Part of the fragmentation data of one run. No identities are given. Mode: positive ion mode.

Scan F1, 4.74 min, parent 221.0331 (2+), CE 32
208.9768 [20.4]
205.5252 [19.4]
203.0228 [33.1]
193.0372 [88.4]
190.9650 [18.6]
189.0075 [17.4]
179.0223 [32.1]
175.0271 [62.9]
174.9951 [22.8]
164.9692 [36.4]
163.0041 [16.8]
161.0120 [42.8]
160.9514 [13.9]
157.0162 [22.6]
121.0287 [69.8]
90.9769 [100.0]
84.9964 [15.6]
84.9596 [61.6]
62.0869 [12.8]
61.6408 [13.4]

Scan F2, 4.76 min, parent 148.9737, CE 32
121.0284 [48.8]
121.0096 [12.6]
111.0223 [37.4]
106.9913 [31.5]
93.0121 [16.3]
84.9596 [100.0]

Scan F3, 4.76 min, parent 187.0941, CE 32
187.0940 [100.0]
175.0028 [1.6]
173.9933 [0.9]
172.9921 [32.8]
159.9848 [9.4]
159.0125 [2.2]
154.9830 [6.0]
146.9761 [1.8]
146.0600 [3.6]
144.9972 [7.3]
144.9619 [3.5]
144.0816 [0.8]
140.9641 [0.8]
140.9393 [1.6]
131.9534 [5.9]
130.9817 [4.0]
128.9659 [1.3]
126.9509 [1.1]
122.9295 [2.0]
118.0665 [0.7]
116.9661 [9.9]
113.9424 [0.8]
109.1007 [1.1]
108.9584 [2.1]
106.9439 [1.5]
98.9559 [3.7]
84.9598 [1.6]
80.9452 [12.3]

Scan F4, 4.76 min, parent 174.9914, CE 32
174.9904 [2.4]
165.0078 [5.9]
161.9815 [2.6]
161.0103 [100.0]
160.9599 [3.6]
160.0142 [2.0]
158.9902 [5.1]
156.9790 [2.3]
146.9956 [8.4]
146.9722 [1.5]
143.0001 [3.9]
142.9489 [3.3]
133.9507 [1.7]
132.9787 [9.4]
130.9820 [1.2]
128.9847 [5.1]
119.0013 [1.9]
118.9632 [6.6]
116.9656 [1.2]
114.9684 [2.9]
102.9697 [1.3]
100.9914 [6.3]
100.9526 [2.9]
100.1122 [1.0]
98.9598 [13.0]
84.9598 [12.2]
82.9420 [6.2]
56.9653 [3.6]

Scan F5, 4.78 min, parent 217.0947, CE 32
212.2667 [5.1]
204.9862 [6.2]
203.0167 [100.0]
202.9645 [85.7]
199.0223 [11.8]
189.0265 [43.0]
188.9516 [6.9]
187.0081 [7.1]
186.9693 [45.6]
185.0049 [38.0]
183.9092 [5.6]
175.9044 [15.4]
174.9340 [22.1]
173.0066 [10.2]
170.9872 [6.0]
170.9131 [8.7]
169.0101 [7.3]
166.9980 [5.9]
160.9159 [23.5]
154.9962 [8.8]
144.9965 [22.5]
126.9834 [8.3]
124.8971 [5.3]
99.0808 [52.1]
84.9597 [8.4]
80.9477 [9.0]
72.9367 [9.1]
70.9578 [12.8]

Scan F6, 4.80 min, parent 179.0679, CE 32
179.0661 [40.5]
164.9493 [6.1]
161.0424 [4.1]
161.0124 [71.0]
160.9604 [4.5]
151.0278 [7.6]
150.9683 [14.3]
146.9706 [5.1]
136.9534 [9.4]
133.0166 [29.0]
132.9791 [12.2]
132.9582 [30.3]
118.9427 [24.2]
116.9630 [11.2]
115.0070 [12.0]
104.9843 [11.0]
104.9637 [20.3]
102.9698 [13.3]
102.9480 [3.8]
90.9478 [22.8]
89.9395 [4.3]
88.9319 [5.2]
86.9541 [4.3]
84.9597 [100.0]
74.9529 [11.9]
72.9372 [21.2]
56.9651 [10.5]
56.9425 [8.5]

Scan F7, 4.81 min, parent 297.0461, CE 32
297.0446 [60.6]
285.0450 [6.6]
283.0302 [100.0]
282.9606 [2.4]
281.1219 [4.0]
281.0510 [84.0]
266.9945 [33.7]
265.0190 [34.4]
248.9918 [5.2]
225.0435 [14.6]
91.0571 [7.8]
73.0469 [23.6]

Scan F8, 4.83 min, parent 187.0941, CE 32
187.0933 [38.3]
175.0029 [3.6]
173.9974 [3.9]
173.0264 [3.6]
172.9921 [100.0]
159.9845 [25.6]
159.0132 [7.4]
156.9943 [2.6]
154.9828 [20.7]
146.9747 [6.0]
146.0610 [11.6]
144.9974 [23.8]
144.9618 [9.5]
144.0129 [3.0]
140.9405 [2.6]
136.9540 [2.8]
131.9530 [15.6]
130.9821 [11.6]
122.9291 [4.4]
116.9659 [29.6]
113.9438 [5.5]
112.9723 [2.7]
109.1023 [2.9]
108.9593 [7.4]
106.9437 [3.5]
98.9557 [12.6]
84.9601 [3.4]
80.9450 [32.6]

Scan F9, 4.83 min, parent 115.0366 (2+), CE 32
115.0383 [35.7]
101.3968 [9.6]
98.0233 [18.9]
97.0644 [36.8]
97.0282 [12.0]
88.0758 [14.0]
87.0917 [25.1]
87.0549 [17.8]
87.0443 [55.0]
83.0489 [17.9]
83.0330 [11.0]
76.9363 [10.3]
73.0648 [30.1]
72.0447 [11.3]
70.0654 [48.3]
69.0702 [100.0]
69.0332 [14.8]
62.1975 [8.9]
59.0494 [28.6]
55.0545 [22.9]
55.0183 [19.4]

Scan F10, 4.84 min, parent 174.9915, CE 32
174.9907 [2.4]
165.0071 [7.2]
161.9812 [3.1]
161.0103 [100.0]
160.9596 [4.0]
160.0139 [1.6]
158.9915 [6.2]
156.9796 [2.5]
146.9958 [8.9]
146.9712 [1.5]
143.0000 [3.2]
142.9486 [3.9]
133.9491 [1.8]
132.9788 [9.8]
131.0002 [1.1]
128.9853 [3.5]
119.0020 [1.2]
118.9635 [7.0]
116.9664 [1.3]
114.9688 [2.4]
100.9913 [8.0]
100.9526 [3.0]
100.9387 [1.2]
98.9596 [15.1]
96.9577 [1.2]
84.9598 [12.6]
82.9420 [6.2]
56.9651 [2.9]

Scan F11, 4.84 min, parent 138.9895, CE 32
100.9362 [45.8]
95.0851 [100.0]
83.0494 [65.1]
58.0556 [48.0]

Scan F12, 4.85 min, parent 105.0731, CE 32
105.0701 [11.9]
103.0544 [1.6]
102.9476 [11.9]
91.9406 [1.7]
91.0575 [13.3]
90.9479 [31.7]
89.9397 [1.4]
88.9325 [4.2]
86.9640 [2.1]
86.9533 [10.4]
79.0546 [1.7]
74.9529 [2.7]
73.0468 [13.6]
72.9372 [100.0]
61.0843 [3.2]
60.0814 [1.9]
59.0689 [1.9]
58.9432 [1.9]
56.9425 [13.1]
55.9348 [3.8]
53.0389 [1.7]

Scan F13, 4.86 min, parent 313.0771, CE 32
300.0568 [2.6]
299.1396 [2.7]
299.0613 [100.0]
297.0472 [7.5]
283.0309 [14.5]
281.0497 [24.0]
266.9986 [2.9]
265.0223 [6.6]
149.0237 [12.1]
91.0543 [17.9]
73.0482 [2.5]
69.0279 [2.3]
57.0702 [2.6]

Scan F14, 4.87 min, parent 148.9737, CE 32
121.0283 [36.0]
121.0096 [9.6]
111.0227 [24.2]
106.9922 [31.0]
99.8946 [8.2]
93.0126 [18.2]
84.9598 [100.0]

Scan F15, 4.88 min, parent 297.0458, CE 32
297.0444 [65.1]
285.0449 [6.3]
283.0305 [100.0]
281.1217 [3.3]
281.0513 [81.1]
266.9958 [35.5]
265.0204 [34.6]
255.0422 [4.1]
248.9893 [5.0]
236.8789 [2.2]
229.0020 [2.6]
225.0414 [12.5]
178.0430 [2.1]
114.9462 [1.9]
91.0573 [9.2]
73.0470 [18.7]
57.0310 [1.8]

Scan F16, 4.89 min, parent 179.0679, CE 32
179.0662 [36.2]
164.9496 [5.1]
161.0122 [68.0]
151.0262 [6.9]
150.9919 [4.4]
150.9680 [14.1]
146.9718 [3.7]
136.9528 [11.5]
134.9943 [4.5]
133.0172 [31.3]
132.9794 [14.6]
132.9582 [34.2]
118.9426 [23.5]
116.9637 [10.0]
115.0064 [11.9]
104.9845 [12.1]
104.9630 [22.2]
104.9487 [5.2]
102.9696 [12.2]
102.9475 [5.0]
100.9320 [3.9]
90.9478 [21.8]
88.9323 [4.5]
84.9597 [100.0]
74.9525 [11.5]
72.9371 [21.0]
56.9651 [11.2]
56.9422 [7.3]

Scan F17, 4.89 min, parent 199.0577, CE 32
199.0568 [14.0]
185.0070 [3.8]
184.9692 [100.0]
183.9137 [3.7]
181.1156 [11.9]
174.9856 [10.6]
173.0046 [4.4]
169.0813 [4.5]
168.9741 [41.0]
166.9568 [12.8]
159.0138 [7.1]
157.0182 [6.9]
156.9744 [7.0]
152.9701 [20.6]
150.9640 [5.7]
148.9445 [4.7]
144.9978 [12.0]
134.9592 [9.4]
130.9824 [3.1]
111.1175 [4.0]
106.9642 [16.5]
104.9481 [9.1]
100.0765 [15.3]
88.9528 [3.9]
74.0965 [36.3]
69.0700 [4.7]

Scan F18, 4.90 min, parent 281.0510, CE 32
281.0537 [51.9]
271.0147 [22.0]
268.9973 [100.0]
266.9834 [82.0]
266.9224 [10.5]
265.0193 [30.8]
255.7358 [6.1]
253.8861 [7.2]
253.0039 [67.7]
248.9742 [19.5]
248.9073 [6.0]
238.9527 [12.9]
237.0066 [20.3]
234.9507 [7.0]
211.9764 [9.0]
208.8831 [10.0]
197.8936 [7.2]
181.0710 [7.6]
99.9484 [6.1]
73.0473 [14.9]

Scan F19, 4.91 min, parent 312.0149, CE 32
297.9987 [100.0]
297.8783 [13.5]
279.9871 [7.8]
256.9950 [30.2]
252.9637 [13.2]
238.9873 [46.6]
202.8739 [10.5]
117.1126 [6.4]

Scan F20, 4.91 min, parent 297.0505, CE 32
285.0442 [7.3]
283.0307 [100.0]
281.0513 [70.0]
273.0514 [3.4]
266.9956 [33.0]
265.0209 [40.6]
255.0408 [13.1]
248.9879 [4.9]
237.0262 [4.9]
225.0437 [11.5]
190.8738 [1.8]
91.0570 [8.1]
84.9594 [4.1]
84.9377 [1.6]
73.0470 [21.0]

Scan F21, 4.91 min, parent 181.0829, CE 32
142.0611 [10.2]
135.0544 [2.3]
124.0508 [100.0]
84.9592 [3.2]

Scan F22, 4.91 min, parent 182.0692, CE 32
167.9725 [9.4]
149.9611 [67.4]
143.0643 [17.7]
142.0621 [5.8]
136.0579 [3.8]
135.9459 [5.3]
131.9498 [14.8]
130.9426 [3.7]
125.0541 [100.0]
124.0507 [43.0]
123.9457 [9.7]
119.9508 [11.2]
118.9427 [5.9]
117.9347 [20.9]
107.9502 [5.4]
105.9350 [77.9]
104.9638 [10.5]
102.9472 [24.8]
90.9478 [11.6]
89.9400 [20.7]
73.9455 [3.9]
72.9373 [20.1]
71.9294 [15.4]
55.9344 [12.1]

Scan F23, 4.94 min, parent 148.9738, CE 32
125.0030 [11.6]
121.0287 [42.0]
111.0230 [27.3]
106.9915 [33.2]
93.0127 [16.3]
84.9597 [100.0]

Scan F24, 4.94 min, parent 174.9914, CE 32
174.9908 [1.9]
165.0072 [6.7]
161.9807 [2.7]
161.0103 [100.0]
160.9610 [4.3]
160.0144 [1.9]
158.9916 [5.8]
156.9801 [1.9]
146.9948 [8.7]
143.0007 [3.6]
142.9491 [3.6]
133.9504 [1.8]
132.9790 [9.8]
128.9856 [3.9]
119.0021 [1.4]
118.9635 [6.9]
116.9668 [1.8]
114.9687 [2.4]
104.0496 [12.4]
102.9700 [1.5]
100.9911 [7.2]
100.9524 [3.2]
98.9597 [16.4]
84.9599 [12.8]
82.9419 [6.7]
80.9456 [1.1]
56.9653 [3.1]

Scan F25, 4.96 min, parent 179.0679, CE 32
179.0671 [39.4]
164.9501 [6.9]
161.0124 [76.4]
160.9533 [4.6]
159.0134 [3.7]
151.0294 [7.1]
150.9686 [14.4]
146.9708 [5.5]
136.9539 [10.6]
133.0170 [29.2]
132.9796 [13.9]
132.9588 [35.0]
122.9751 [6.4]
118.9433 [29.6]
116.9634 [10.2]
115.0065 [12.5]
104.9845 [10.8]
104.9635 [20.7]
102.9706 [14.0]
102.9469 [4.5]
90.9478 [23.3]
88.9689 [7.7]
88.9327 [4.3]
84.9597 [100.0]
74.9529 [8.4]
72.9370 [20.5]
56.9651 [8.9]
56.9426 [6.5]

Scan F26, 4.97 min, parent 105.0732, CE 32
105.0702 [11.4]
102.9478 [11.7]
100.0002 [1.4]
91.9396 [1.7]
91.0574 [13.7]
90.9478 [35.9]
88.9312 [1.5]
86.9927 [1.6]
86.9534 [8.3]
84.9599 [1.5]
79.0546 [2.3]
74.9531 [3.3]
73.0469 [12.2]
72.9372 [100.0]
68.9822 [2.0]
61.0845 [3.4]
60.0809 [2.6]
59.0688 [2.6]
58.9427 [2.2]
56.9426 [10.6]
55.9349 [3.4]
53.0391 [4.0]

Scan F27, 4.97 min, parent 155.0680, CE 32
141.0137 [59.7]
140.9404 [31.7]
127.0339 [3.5]
124.9534 [2.2]
123.0033 [11.8]
122.9294 [33.0]
116.9652 [2.3]
113.0190 [100.0]
111.0435 [1.9]
111.0232 [1.6]
109.1010 [2.1]
109.0645 [3.4]
108.9595 [16.1]
108.9140 [4.2]
106.9435 [17.4]
99.0033 [8.8]
95.0489 [1.4]
95.0084 [11.0]
94.9434 [3.5]
93.9359 [6.9]
92.9930 [1.7]
90.9477 [2.9]
90.9034 [43.2]
81.0696 [2.6]
80.9928 [3.9]
80.9447 [1.8]
76.9328 [2.2]
60.9379 [1.7]

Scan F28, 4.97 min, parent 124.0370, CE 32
124.0388 [100.0]
112.0387 [11.6]
111.0233 [58.3]
109.9671 [3.3]
97.0072 [6.9]
96.0799 [2.6]
96.0421 [18.0]
93.0128 [13.5]
92.9484 [3.4]
92.9006 [13.3]
91.9033 [2.8]
88.9511 [2.9]
78.9969 [4.7]
59.9306 [3.4]

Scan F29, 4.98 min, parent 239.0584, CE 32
227.0710 [4.8]
227.0228 [28.4]
225.0472 [100.0]
224.9679 [15.9]
224.9257 [11.7]
211.0284 [8.9]
209.0682 [10.4]
208.9750 [7.4]
206.9612 [7.7]
194.9619 [8.6]
181.9137 [4.0]
176.9510 [5.4]
90.0249 [4.5]
89.0594 [4.7]
84.9596 [9.0]
73.0466 [8.5]

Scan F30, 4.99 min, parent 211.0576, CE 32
211.0573 [100.0]
202.8610 [0.7]
199.9286 [1.0]
196.9205 [3.2]
183.1466 [0.8]
178.9868 [1.2]
168.9244 [0.9]
134.9950 [1.1]
132.9790 [1.5]
84.9595 [1.7]
80.9474 [0.9]
70.0651 [1.2]

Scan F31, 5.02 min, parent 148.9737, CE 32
121.0287 [34.3]
121.0092 [12.1]
116.9768 [8.8]
111.0232 [22.3]
106.9923 [26.5]
93.0132 [20.1]
84.9599 [100.0]
78.9968 [9.1]

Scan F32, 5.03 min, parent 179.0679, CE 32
179.0658 [35.5]
164.9485 [7.5]
161.0121 [71.5]
151.0278 [7.2]
150.9684 [15.3]
136.9535 [12.0]
134.9953 [4.7]
134.9745 [4.7]
133.0169 [29.5]
132.9792 [15.5]
132.9581 [30.4]
122.9741 [5.7]
118.9427 [24.7]
116.9626 [13.7]
115.0063 [10.9]
104.9843 [9.5]
104.9634 [26.8]
102.9694 [11.4]
102.9468 [5.6]
100.9331 [4.8]
90.9478 [22.3]
88.9680 [4.6]
88.9322 [6.4]
84.9597 [100.0]
74.9527 [12.9]
72.9373 [22.3]
56.9651 [10.5]
56.9424 [7.6]

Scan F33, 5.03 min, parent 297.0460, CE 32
297.0442 [62.1]
290.1295 [2.0]
285.0519 [8.9]
283.0305 [100.0]
281.0512 [74.4]
266.9949 [29.1]
265.0193 [33.1]
264.8762 [2.2]
251.0120 [3.0]
248.9870 [5.0]
236.8799 [2.0]
225.0418 [13.9]
208.8822 [3.1]
161.8247 [2.0]
91.0568 [8.6]
84.9598 [2.6]
73.0468 [23.8]

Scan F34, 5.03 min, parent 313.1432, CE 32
300.0656 [4.2]
299.0614 [100.0]
298.9996 [1.7]
298.9824 [2.7]
297.0474 [6.8]
283.0318 [11.7]
281.0498 [21.8]
265.0227 [7.7]
220.8048 [2.1]
149.0231 [9.7]
91.0543 [16.4]
57.0702 [2.1]

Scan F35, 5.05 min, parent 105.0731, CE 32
105.0702 [12.5]
102.9479 [10.4]
100.9429 [1.4]
91.0574 [14.1]
90.9477 [39.3]
88.9322 [1.6]
86.9925 [2.1]
86.9642 [1.5]
86.9535 [8.3]
79.0548 [1.7]
74.9527 [3.5]
73.0468 [14.8]
72.9372 [100.0]
61.0842 [1.9]
60.0813 [2.3]
59.0686 [2.0]
58.9427 [2.6]
56.9425 [11.5]
55.9349 [4.3]
53.0391 [2.4]

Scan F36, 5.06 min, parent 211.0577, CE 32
211.0559 [42.5]
196.9189 [100.0]
183.1506 [36.6]
179.0693 [22.4]
178.9847 [26.1]
152.9324 [21.8]
132.9790 [36.7]
84.9598 [43.3]
80.9467 [27.6]
70.0651 [44.1]
63.0660 [18.9]

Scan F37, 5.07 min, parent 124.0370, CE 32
124.0385 [100.0]
122.0233 [2.8]
112.0387 [11.0]
111.0234 [61.6]
97.0067 [8.3]
96.0424 [15.4]
93.0127 [13.6]
92.8998 [11.5]
88.9520 [3.0]
81.0691 [3.2]
78.9967 [3.0]

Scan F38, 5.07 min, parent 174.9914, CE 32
174.9904 [2.7]
165.0070 [6.1]
161.9805 [2.8]
161.0103 [100.0]
160.9591 [3.8]
160.0140 [2.0]
158.9914 [6.3]
156.9779 [2.4]
146.9951 [9.6]
142.9996 [4.4]
142.9488 [3.8]
133.9499 [1.8]
132.9788 [11.4]
130.9999 [1.3]
130.9809 [1.3]
128.9850 [4.2]
119.0016 [1.2]
118.9637 [7.3]
116.9668 [1.4]
114.9683 [3.4]
102.9703 [1.5]
100.9910 [7.5]
100.9518 [3.6]
98.9594 [18.2]
84.9598 [14.1]
82.9515 [1.2]
82.9422 [6.7]
56.9649 [3.4]

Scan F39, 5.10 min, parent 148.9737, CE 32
121.0280 [31.8]
121.0084 [14.9]
111.0234 [24.3]
109.1154 [8.9]
106.9915 [35.7]
93.0130 [18.0]
84.9597 [100.0]

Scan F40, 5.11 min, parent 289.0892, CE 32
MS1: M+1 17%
289.0855 [100.0]
242.9246 [4.8]
231.0818 [9.8]
220.9335 [5.6]
90.9768 [19.6]

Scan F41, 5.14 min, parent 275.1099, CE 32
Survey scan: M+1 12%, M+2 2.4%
275.1099 [100.0]
217.1046 [5.5]

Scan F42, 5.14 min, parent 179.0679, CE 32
179.0667 [35.7]
161.0119 [73.4]
151.0269 [5.5]
150.9689 [13.5]
146.9726 [5.1]
136.9538 [14.4]
133.0171 [32.7]
132.9794 [14.1]
132.9587 [30.8]
122.9754 [3.7]
118.9612 [4.6]
118.9431 [22.6]
116.9637 [9.9]
115.0070 [10.9]
105.9590 [3.7]
104.9845 [8.6]
104.9633 [23.7]
102.9696 [10.7]
102.9481 [5.5]
100.9326 [5.2]
90.9476 [19.5]
88.9681 [5.2]
86.9536 [4.6]
84.9598 [100.0]
74.9527 [11.5]
72.9372 [17.1]
56.9652 [10.5]
56.9426 [8.2]

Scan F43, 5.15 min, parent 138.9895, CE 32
121.1015 [76.5]
95.0855 [100.0]
88.9537 [79.8]

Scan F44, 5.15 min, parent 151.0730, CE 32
136.9894 [4.0]
136.9537 [4.6]
132.9582 [17.4]
122.9737 [7.0]
119.0189 [4.7]
118.9786 [10.7]
118.9427 [27.4]
107.9506 [1.7]
106.9797 [1.3]
106.9644 [1.2]
106.9431 [1.9]
105.9648 [1.5]
105.9347 [1.2]
104.9634 [100.0]
102.9479 [14.8]
101.0085 [2.4]
100.9318 [10.9]
90.9478 [21.7]
89.9398 [6.7]
88.9685 [55.5]
88.9323 [13.1]
86.9531 [27.6]
84.9597 [2.8]
74.9529 [28.2]
72.9372 [35.9]
68.9823 [1.1]
56.9425 [19.8]
55.9349 [2.0]

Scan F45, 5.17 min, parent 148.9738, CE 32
121.0287 [41.5]
121.0085 [14.2]
111.0231 [23.3]
106.9917 [38.9]
93.0129 [19.3]
84.9598 [100.0]

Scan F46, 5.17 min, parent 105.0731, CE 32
105.0699 [12.4]
103.0545 [2.6]
102.9476 [9.1]
100.9431 [1.7]
91.9403 [1.7]
91.0574 [13.8]
90.9477 [36.5]
88.9320 [4.3]
86.9931 [1.3]
86.9534 [8.5]
74.9526 [2.9]
73.0469 [14.0]
72.9372 [100.0]
61.0844 [2.7]
60.0809 [1.7]
59.0691 [1.5]
58.9433 [1.4]
56.9425 [12.0]
55.9349 [3.3]
53.0392 [2.6]
51.0081 [1.1]

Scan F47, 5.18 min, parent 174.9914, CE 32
174.9923 [1.8]
165.0071 [4.8]
161.9817 [2.1]
161.0103 [100.0]
160.9604 [4.9]
160.0149 [1.4]
158.9914 [5.8]
156.9805 [2.3]
146.9952 [10.2]
146.9702 [1.3]
142.9989 [4.0]
142.9501 [4.0]
133.9506 [2.0]
132.9784 [8.6]
131.9825 [1.0]
128.9845 [4.6]
119.0027 [1.3]
118.9637 [7.9]
114.9686 [3.1]
100.9912 [6.0]
100.9524 [3.4]
98.9597 [17.7]
84.9597 [12.8]
84.9439 [2.0]
82.9420 [6.9]
56.9654 [2.6]

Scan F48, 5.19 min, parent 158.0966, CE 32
158.0966 [100.0]
156.0011 [3.0]
154.9807 [2.4]
147.9580 [2.8]
144.9977 [29.5]
144.9606 [2.2]
144.0017 [8.8]
141.0029 [3.4]
133.9407 [4.8]
131.9538 [4.1]
130.9821 [36.0]
130.9557 [8.6]
129.9849 [13.3]
128.9661 [2.4]
126.9875 [2.5]
118.9546 [12.4]
116.9662 [20.6]
115.9699 [5.6]
112.9711 [6.0]
112.1128 [7.0]
98.9554 [4.9]
96.9624 [3.0]
84.9596 [3.5]
83.9409 [3.7]
82.9334 [5.1]
80.9454 [9.6]
79.9489 [3.3]
66.9385 [2.8]

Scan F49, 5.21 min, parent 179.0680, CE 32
179.0666 [34.7]
164.9501 [5.4]
161.0123 [65.3]
151.0279 [7.0]
150.9673 [11.8]
146.9718 [4.6]
136.9530 [8.8]
133.0168 [26.3]
132.9796 [16.5]
132.9585 [27.9]
118.9610 [5.4]
118.9426 [17.3]
116.9635 [10.4]
115.0068 [11.2]
107.9516 [3.6]
104.9843 [8.6]
104.9633 [21.3]
104.9494 [4.1]
102.9695 [10.1]
90.9478 [19.4]
88.9687 [4.5]
88.9318 [4.4]
86.9536 [6.0]
84.9597 [100.0]
74.9527 [7.4]
72.9372 [19.1]
56.9651 [9.9]
56.9427 [6.1]

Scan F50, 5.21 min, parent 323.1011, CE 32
308.8981 [33.7]
277.0950 [100.0]
258.8609 [23.0]
233.0692 [36.0]
220.8836 [16.7]
218.8677 [59.2]
208.8807 [26.4]
190.8737 [14.8]
189.0426 [16.9]
72.9367 [12.4]

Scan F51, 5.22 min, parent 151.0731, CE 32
136.9899 [3.9]
136.9531 [3.8]
132.9583 [16.8]
128.9387 [1.0]
122.9740 [7.3]
119.0189 [4.6]
118.9790 [10.2]
118.9428 [25.2]
107.9510 [2.1]
106.9430 [2.2]
105.9652 [1.5]
104.9634 [100.0]
102.9478 [13.8]
101.0085 [3.1]
100.9322 [10.9]
90.9478 [21.6]
89.9399 [6.4]
88.9684 [56.8]
88.9324 [11.1]
86.9530 [26.4]
84.9598 [1.9]
74.9528 [25.9]
72.9372 [35.3]
68.9826 [1.4]
56.9425 [19.5]
55.9352 [1.1]

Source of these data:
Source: Homo sapiens
MS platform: Thermo Q Exactive HF-X Orbitrap
Preparation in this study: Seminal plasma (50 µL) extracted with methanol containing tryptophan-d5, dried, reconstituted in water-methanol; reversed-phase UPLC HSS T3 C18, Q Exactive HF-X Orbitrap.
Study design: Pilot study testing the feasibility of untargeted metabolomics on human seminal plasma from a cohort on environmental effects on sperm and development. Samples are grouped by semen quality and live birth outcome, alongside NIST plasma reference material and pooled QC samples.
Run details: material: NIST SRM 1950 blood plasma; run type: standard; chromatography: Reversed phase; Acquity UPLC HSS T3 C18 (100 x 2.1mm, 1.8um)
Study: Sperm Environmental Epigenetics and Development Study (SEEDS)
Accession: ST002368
